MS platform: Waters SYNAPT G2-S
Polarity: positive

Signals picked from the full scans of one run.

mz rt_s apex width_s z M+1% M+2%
258.138 741 2.4e2 28 - - -
100.076 741 2.2e2 39 - - -
188.119 741 2.1e2 104 - - -
183.094 741 1.5e2 47 - - -
152.119 745 5.7e2 95 - - -
685.435 745 3.1e2 28 - - -
175.123 745 2.9e2 86 - - -
696.509 745 2.8e2 16 - - -
772.611 745 2.4e2 55 - - -
214.252 745 2.3e2 51 - - -
190.135 745 2.2e2 70 - - -
132.080 745 2.2e2 111 - - -
232.169 745 2.2e2 138 - - -
202.134 745 2.1e2 23 - - -
154.098 745 2.0e2 51 - - -
145.106 745 1.5e2 39 - - -
139.098 749 4.9e2 67 - - -
180.113 749 3.2e2 88 - - -
272.193 749 2.9e2 28 - - -
698.480 749 2.6e2 16 - - -
383.313 749 2.0e2 52 - - -
200.186 749 1.4e2 28 - - -
467.204 754 1.4e3 21 - - -
136.112 754 8.2e2 64 - - -
103.076 754 4.8e2 21 - - -
305.158 754 4.8e2 20 - - -
214.115 754 2.9e2 21 - - -
147.092 754 2.6e2 151 - - -
295.188 754 2.5e2 47 - - -
207.097 754 2.5e2 67 - - -
175.035 754 2.3e2 68 - - -
252.878 754 1.9e2 21 - - -
111.067 754 1.8e2 36 - - -
235.096 754 1.5e2 34 - - -
216.129 757 7.9e2 36 - - -
150.103 757 7.8e2 31 - - -
332.331 757 6.2e2 68 - - -
399.180 757 5.7e2 28 - - -
250.179 757 4.0e2 40 - - -
200.238 757 3.0e2 95 - - -
